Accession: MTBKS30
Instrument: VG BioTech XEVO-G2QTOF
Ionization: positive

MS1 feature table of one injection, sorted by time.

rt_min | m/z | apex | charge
5.03 | 581.203 | 1.4e2 | -
5.03 | 761.260 | 1.4e2 | -
5.04 | 169.978 | 2.7e2 | -
5.04 | 211.138 | 2.5e2 | -
5.04 | 184.985 | 1.9e2 | -
5.04 | 321.247 | 1.7e2 | -
5.04 | 223.988 | 1.6e2 | -
5.04 | 586.252 | 4.1e2 | -
5.04 | 627.182 | 3.3e2 | -
5.04 | 689.227 | 3.0e2 | -
5.04 | 690.236 | 2.8e2 | -
5.04 | 249.147 | 1.8e2 | -
5.04 | 171.148 | 2.7e2 | -
5.05 | 339.253 | 3.2e2 | -
5.05 | 689.261 | 2.4e2 | -
5.06 | 123.115 | 1.6e2 | -
5.06 | 175.150 | 1.4e2 | -
5.06 | 177.055 | 1.3e2 | -
5.06 | 193.158 | 1.2e2 | -
5.09 | 1251.311 | 1.7e2 | -
5.09 | 737.113 | 1.3e2 | -
5.11 | 630.281 | 2.3e2 | -
5.11 | 666.200 | 1.9e2 | -
5.12 | 515.224 | 2.1e2 | -
5.12 | 761.117 | 1.8e2 | 1
5.12 | 546.193 | 1.7e2 | -
5.13 | 523.347 | 2.8e2 | -
5.13 | 155.105 | 2.5e2 | -
5.13 | 595.190 | 2.3e2 | -
5.13 | 457.210 | 1.4e2 | -
5.15 | 209.152 | 2.6e2 | -
5.15 | 158.006 | 2.2e2 | -
5.15 | 199.131 | 1.3e2 | -
5.15 | 685.400 | 1.3e2 | -
5.15 | 512.205 | 1.2e2 | -
5.17 | 562.411 | 2.2e2 | -
5.17 | 497.218 | 1.5e2 | -
5.17 | 763.133 | 1.3e2 | -
5.18 | 491.181 | 3.9e2 | -
5.18 | 361.093 | 3.2e2 | -
5.18 | 591.154 | 1.2e2 | -
5.19 | 642.185 | 3.0e2 | -
5.19 | 511.201 | 2.9e2 | -
5.19 | 648.200 | 2.8e2 | -
5.19 | 537.215 | 2.6e2 | -
5.19 | 581.209 | 1.2e2 | -
5.22 | 724.367 | 4.0e2 | -
5.22 | 439.279 | 2.7e2 | -
5.22 | 227.165 | 1.5e2 | -
5.23 | 323.260 | 1.7e2 | -
5.23 | 611.185 | 1.6e2 | -
5.23 | 211.134 | 1.5e2 | -
5.24 | 169.978 | 2.7e2 | -
5.24 | 186.954 | 2.4e2 | -
5.24 | 182.983 | 2.0e2 | -
5.24 | 171.150 | 1.3e2 | -
5.25 | 642.171 | 1.6e2 | -
5.25 | 171.994 | 1.4e2 | -
5.26 | 153.124 | 2.0e2 | -
5.26 | 169.121 | 1.3e2 | -
5.27 | 147.930 | 1.5e2 | -
5.28 | 599.196 | 1.3e2 | -
5.30 | 747.143 | 3.9e2 | -
5.30 | 594.172 | 2.9e2 | -
5.30 | 225.148 | 2.3e2 | -
5.30 | 612.157 | 2.2e2 | -
5.30 | 467.207 | 1.6e2 | -
5.32 | 749.121 | 4.4e2 | -
5.32 | 573.142 | 3.9e2 | -
5.32 | 449.195 | 3.0e2 | -
5.32 | 632.179 | 2.5e2 | -
5.32 | 745.126 | 2.0e2 | -
5.32 | 153.128 | 1.5e2 | -
5.36 | 484.213 | 4.1e2 | 1
5.36 | 454.256 | 3.2e2 | -
5.36 | 748.134 | 1.3e2 | -
5.36 | 223.168 | 1.3e2 | -
5.36 | 528.187 | 1.3e2 | -
5.36 | 175.145 | 1.2e2 | -
5.38 | 583.218 | 3.1e2 | -
5.38 | 454.269 | 2.1e2 | -
5.38 | 725.376 | 2.1e2 | -
5.38 | 738.347 | 1.7e2 | -
5.38 | 650.196 | 1.4e2 | -
5.38 | 632.279 | 1.4e2 | -
5.39 | 465.226 | 2.2e2 | -
5.40 | 185.153 | 2.5e2 | -
5.40 | 646.276 | 1.9e2 | -
5.40 | 199.990 | 1.4e2 | -
5.41 | 761.281 | 3.7e2 | -
5.41 | 761.248 | 2.9e2 | -
5.41 | 649.427 | 2.8e2 | -
5.41 | 613.186 | 2.1e2 | -
5.41 | 130.006 | 2.1e2 | -
5.41 | 595.175 | 1.9e2 | -
5.42 | 690.222 | 2.2e2 | -
5.42 | 581.196 | 1.5e2 | -
5.42 | 154.990 | 1.5e2 | -
5.42 | 147.933 | 1.7e2 | -
5.42 | 509.175 | 1.4e2 | -
5.43 | 678.265 | 1.7e2 | -
5.43 | 463.212 | 1.5e2 | -
5.43 | 690.206 | 1.4e2 | -
5.43 | 449.106 | 2.3e2 | -
5.43 | 516.259 | 1.9e2 | -
5.43 | 130.964 | 1.8e2 | -
5.43 | 182.985 | 1.5e2 | -
5.43 | 155.142 | 1.3e2 | -
5.44 | 761.265 | 2.5e2 | -
5.44 | 139.113 | 2.2e2 | -
5.45 | 155.107 | 3.9e2 | -
5.45 | 481.220 | 2.4e2 | -
5.45 | 467.259 | 2.2e2 | -
5.45 | 275.204 | 1.8e2 | -
5.45 | 155.104 | 2.8e2 | -
5.45 | 155.112 | 2.6e2 | -
5.46 | 186.956 | 2.0e2 | -
5.46 | 488.203 | 2.0e2 | -
5.46 | 514.239 | 1.6e2 | -
5.46 | 449.116 | 1.5e2 | -
5.46 | 468.270 | 1.4e2 | -
5.47 | 137.131 | 4.1e2 | -
5.47 | 295.101 | 3.7e2 | -
5.47 | 184.984 | 2.0e2 | -
5.47 | 173.118 | 1.2e2 | -
5.47 | 634.309 | 3.3e2 | -
5.47 | 638.200 | 3.0e2 | -
5.47 | 494.292 | 2.0e2 | -
5.47 | 135.116 | 1.2e2 | -
5.50 | 513.223 | 4.1e2 | -
5.50 | 567.205 | 2.2e2 | -
5.50 | 642.181 | 1.5e2 | -
5.51 | 593.165 | 4.0e2 | -
5.51 | 607.157 | 3.9e2 | -
5.51 | 1152.315 | 3.7e2 | -
5.51 | 763.144 | 3.5e2 | -
5.51 | 147.928 | 1.3e2 | -
5.51 | 221.153 | 1.2e2 | -
5.53 | 764.125 | 2.9e2 | -
5.53 | 191.145 | 2.8e2 | -
5.53 | 1290.335 | 2.4e2 | -
5.53 | 133.101 | 2.3e2 | -
5.53 | 569.216 | 2.3e2 | -
5.53 | 153.128 | 2.2e2 | -
5.53 | 1072.375 | 1.8e2 | -
5.53 | 569.240 | 1.5e2 | -
5.53 | 149.131 | 1.5e2 | -
5.55 | 628.178 | 3.4e2 | -
5.55 | 209.154 | 3.2e2 | -
5.55 | 481.188 | 2.8e2 | -
5.55 | 510.206 | 2.2e2 | -
5.55 | 737.103 | 1.5e2 | -
5.55 | 667.167 | 1.2e2 | -
5.57 | 481.225 | 4.5e2 | -
5.57 | 239.166 | 1.6e2 | -
5.58 | 761.134 | 3.5e2 | -
5.58 | 481.237 | 2.0e2 | -
5.60 | 530.210 | 2.2e2 | -
5.60 | 171.139 | 1.5e2 | -
5.60 | 199.989 | 1.2e2 | -
5.63 | 465.192 | 2.2e2 | -
5.63 | 139.108 | 1.4e2 | -
5.66 | 1290.154 | 2.6e2 | 3
5.66 | 163.038 | 2.1e2 | -
5.66 | 273.075 | 2.9e2 | -
5.66 | 186.955 | 2.2e2 | -
5.66 | 273.081 | 4.0e2 | -
5.66 | 1289.497 | 2.8e2 | 3
5.66 | 130.967 | 2.6e2 | -
5.66 | 231.065 | 2.3e2 | -
5.66 | 567.217 | 1.8e2 | -
5.67 | 130.965 | 2.5e2 | -
5.67 | 968.124 | 1.7e2 | -
5.67 | 567.238 | 1.5e2 | -
5.67 | 967.374 | 1.4e2 | 2
5.67 | 139.111 | 2.1e2 | -
5.67 | 343.287 | 2.0e2 | -
5.67 | 646.275 | 2.0e2 | -
5.67 | 267.197 | 1.3e2 | -
5.67 | 1291.177 | 1.2e2 | -
5.68 | 1289.828 | 2.8e2 | -
5.69 | 438.235 | 2.5e2 | -
5.69 | 173.153 | 1.9e2 | -
5.69 | 223.987 | 1.7e2 | -
5.69 | 466.261 | 1.4e2 | -
5.70 | 492.175 | 3.3e2 | -
5.70 | 130.968 | 2.8e2 | -
5.70 | 609.169 | 2.4e2 | -
5.70 | 99.080 | 1.9e2 | -
5.70 | 334.081 | 1.3e2 | -
5.71 | 557.194 | 4.2e2 | -
5.71 | 525.280 | 2.4e2 | -
5.71 | 674.265 | 2.0e2 | -
5.71 | 449.113 | 1.6e2 | -
5.71 | 558.214 | 1.5e2 | -
5.71 | 355.105 | 1.4e2 | -
5.71 | 572.250 | 1.3e2 | -
5.72 | 618.315 | 4.2e2 | 1
5.72 | 128.952 | 2.3e2 | -
5.72 | 637.348 | 1.9e2 | -
5.72 | 295.593 | 1.6e2 | -
5.73 | 157.122 | 2.3e2 | -
5.73 | 531.230 | 2.1e2 | -
5.73 | 333.085 | 2.1e2 | -
5.73 | 494.198 | 1.8e2 | -
5.73 | 546.236 | 1.7e2 | -
5.74 | 130.008 | 3.0e2 | -
5.74 | 153.128 | 1.8e2 | -
5.74 | 646.251 | 1.4e2 | -
5.75 | 595.181 | 3.4e2 | -
5.75 | 549.211 | 1.6e2 | -
5.75 | 186.952 | 1.5e2 | -
5.75 | 547.192 | 3.1e2 | -
5.75 | 543.274 | 1.6e2 | -
5.75 | 606.228 | 1.4e2 | -
5.78 | 547.212 | 2.2e2 | -
5.78 | 90.506 | 2.0e2 | -
5.78 | 171.993 | 1.4e2 | -
5.78 | 449.117 | 1.8e2 | -
5.78 | 505.216 | 1.3e2 | -
5.79 | 110.017 | 2.7e2 | -
5.79 | 139.114 | 2.7e2 | -
5.79 | 614.232 | 1.2e2 | -
5.79 | 199.990 | 1.2e2 | -
5.80 | 188.957 | 1.9e2 | -
5.80 | 431.219 | 1.7e2 | -
5.80 | 418.366 | 2.6e2 | -
5.80 | 128.949 | 2.6e2 | -
5.80 | 547.199 | 2.3e2 | -
5.80 | 111.521 | 1.2e2 | -
5.81 | 112.018 | 3.8e2 | -
5.81 | 195.995 | 1.8e2 | -
5.81 | 182.983 | 1.5e2 | -
5.81 | 130.965 | 2.7e2 | -
5.82 | 649.397 | 3.8e2 | -
5.83 | 161.133 | 1.2e2 | -
5.83 | 648.296 | 1.3e2 | -
5.85 | 183.141 | 1.4e2 | -
5.87 | 459.170 | 3.6e2 | 1
5.87 | 552.219 | 2.5e2 | -
5.87 | 1140.335 | 2.4e2 | -
5.87 | 249.186 | 2.4e2 | -
5.87 | 171.144 | 2.4e2 | -
5.87 | 748.147 | 1.8e2 | -
5.87 | 501.203 | 1.5e2 | -
5.89 | 747.133 | 4.5e2 | -
5.89 | 591.157 | 3.2e2 | -
5.89 | 1218.304 | 3.2e2 | -
5.89 | 239.167 | 1.9e2 | -
5.89 | 514.198 | 1.4e2 | -
5.89 | 190.958 | 1.3e2 | -
5.89 | 497.208 | 1.3e2 | -
5.93 | 749.122 | 3.7e2 | -
5.93 | 543.280 | 2.7e2 | -
5.93 | 277.212 | 2.6e2 | -
5.93 | 570.241 | 1.9e2 | -
5.94 | 745.135 | 3.4e2 | 1
5.94 | 203.178 | 1.7e2 | -
5.94 | 149.932 | 1.4e2 | -
5.94 | 171.990 | 1.2e2 | -
5.96 | 163.039 | 3.3e2 | -
5.96 | 109.100 | 1.4e2 | -
5.98 | 130.965 | 2.0e2 | -
5.98 | 601.292 | 1.7e2 | -
5.98 | 600.300 | 4.0e2 | -
6.00 | 662.268 | 4.0e2 | -
6.00 | 293.209 | 2.2e2 | -
6.00 | 318.685 | 1.3e2 | -
6.00 | 186.957 | 2.1e2 | -
6.00 | 171.150 | 1.9e2 | -
6.00 | 277.217 | 1.3e2 | -
6.01 | 529.190 | 1.5e2 | -
6.01 | 158.002 | 3.9e2 | -
6.01 | 545.211 | 2.1e2 | -
6.01 | 182.989 | 1.4e2 | -
6.01 | 154.990 | 1.4e2 | -
6.03 | 572.257 | 1.8e2 | -
6.03 | 491.160 | 3.1e2 | -
6.03 | 545.230 | 2.5e2 | -
6.03 | 102.014 | 1.5e2 | -
6.03 | 130.958 | 1.2e2 | -
6.06 | 158.004 | 4.0e2 | -
6.07 | 130.006 | 1.8e2 | -
6.07 | 111.523 | 1.3e2 | -
6.07 | 398.341 | 2.1e2 | -
6.07 | 410.208 | 1.9e2 | -
6.08 | 155.069 | 1.4e2 | -
6.08 | 449.115 | 1.2e2 | -
6.08 | 130.010 | 3.0e2 | -
6.08 | 193.123 | 1.9e2 | -
6.08 | 545.219 | 1.6e2 | -
6.08 | 182.984 | 1.8e2 | -
6.08 | 171.995 | 1.7e2 | -
6.08 | 133.103 | 1.6e2 | -
6.08 | 340.153 | 1.5e2 | -
6.08 | 477.218 | 1.4e2 | -
6.09 | 544.229 | 2.1e2 | -
6.09 | 183.139 | 1.3e2 | -
6.09 | 190.960 | 1.3e2 | -
6.09 | 169.978 | 2.7e2 | -
6.09 | 193.117 | 2.2e2 | -
6.09 | 139.987 | 1.9e2 | -
6.09 | 110.020 | 4.2e2 | -
6.09 | 149.928 | 2.0e2 | -
6.09 | 622.207 | 1.9e2 | -
6.09 | 147.931 | 1.5e2 | -
6.09 | 102.012 | 1.4e2 | -
6.09 | 777.387 | 1.3e2 | -
6.09 | 239.164 | 1.2e2 | -
6.10 | 143.038 | 2.4e2 | -
6.10 | 483.201 | 3.2e2 | -
6.10 | 139.109 | 1.2e2 | -
6.10 | 389.198 | 1.7e2 | -
6.10 | 94.044 | 1.4e2 | -
6.11 | 169.120 | 2.2e2 | -
6.11 | 171.147 | 1.9e2 | -
6.11 | 90.508 | 1.8e2 | -
6.12 | 622.194 | 2.0e2 | -
6.12 | 484.219 | 1.8e2 | -
6.12 | 610.185 | 1.6e2 | -
6.12 | 634.299 | 1.5e2 | -
6.12 | 182.962 | 1.3e2 | -
6.12 | 624.200 | 3.5e2 | -
6.12 | 609.158 | 3.4e2 | -
6.12 | 389.692 | 2.6e2 | -
6.12 | 223.987 | 2.0e2 | -
6.12 | 89.506 | 1.7e2 | -
6.12 | 153.133 | 1.6e2 | -
6.12 | 295.232 | 1.3e2 | -
6.12 | 151.039 | 1.2e2 | -
6.12 | 777.370 | 3.0e2 | -
6.12 | 539.205 | 1.9e2 | -
6.13 | 111.521 | 2.9e2 | -
6.13 | 355.099 | 1.7e2 | -
6.13 | 563.183 | 1.5e2 | -
6.13 | 625.196 | 1.5e2 | -
6.13 | 156.992 | 1.3e2 | -
6.13 | 102.035 | 1.3e2 | -
6.13 | 130.006 | 3.3e2 | -
6.13 | 130.966 | 2.5e2 | -
6.13 | 171.138 | 1.8e2 | -
6.13 | 225.185 | 1.2e2 | -
6.14 | 128.949 | 1.4e2 | -
6.14 | 153.128 | 2.4e2 | -
6.14 | 848.431 | 1.2e2 | -
6.14 | 186.956 | 3.1e2 | -
6.14 | 151.034 | 1.3e2 | -
6.15 | 483.206 | 2.2e2 | -
6.15 | 139.988 | 1.8e2 | -
6.15 | 624.210 | 1.5e2 | -
6.15 | 453.257 | 1.4e2 | -
6.15 | 199.988 | 1.3e2 | -
6.15 | 213.146 | 3.0e2 | -
6.15 | 153.124 | 1.8e2 | -
6.15 | 532.268 | 1.7e2 | -
6.15 | 389.184 | 1.8e2 | -
6.16 | 130.009 | 3.1e2 | -
6.16 | 616.305 | 1.4e2 | -
6.16 | 184.986 | 2.7e2 | -
6.16 | 553.182 | 2.7e2 | -
6.16 | 149.934 | 1.6e2 | -
6.16 | 186.982 | 1.4e2 | -
6.16 | 593.217 | 1.2e2 | -
6.16 | 154.992 | 1.8e2 | -
6.16 | 188.960 | 1.8e2 | -
6.17 | 171.147 | 1.4e2 | -
6.17 | 153.128 | 2.3e2 | -
6.17 | 396.328 | 2.0e2 | -
6.17 | 634.322 | 1.8e2 | -
6.18 | 497.214 | 3.3e2 | -
6.18 | 295.234 | 1.2e2 | -
6.18 | 130.007 | 3.6e2 | -
6.18 | 515.229 | 2.8e2 | 1
6.18 | 449.100 | 2.1e2 | -
6.18 | 90.506 | 2.0e2 | -
6.18 | 295.223 | 1.9e2 | -
6.18 | 183.137 | 1.3e2 | -
6.18 | 128.950 | 2.6e2 | -
6.18 | 553.192 | 2.2e2 | -
6.18 | 190.958 | 1.6e2 | -
6.19 | 532.258 | 3.3e2 | -
6.19 | 111.523 | 2.0e2 | -
6.19 | 616.290 | 1.7e2 | -
6.19 | 153.130 | 1.5e2 | -
6.19 | 634.302 | 3.6e2 | -
6.19 | 199.986 | 2.0e2 | -
6.19 | 609.180 | 1.9e2 | -
6.19 | 209.154 | 1.7e2 | -
6.19 | 190.955 | 1.4e2 | -
6.19 | 148.061 | 1.4e2 | -
6.19 | 449.109 | 2.5e2 | -
6.19 | 184.979 | 1.3e2 | -
6.19 | 195.138 | 1.2e2 | -
6.20 | 511.215 | 2.0e2 | -
6.20 | 154.989 | 1.5e2 | -
6.20 | 163.042 | 2.7e2 | -
6.20 | 113.017 | 2.4e2 | -
6.20 | 130.050 | 1.8e2 | -
6.20 | 481.195 | 1.4e2 | -
6.20 | 171.141 | 2.4e2 | -
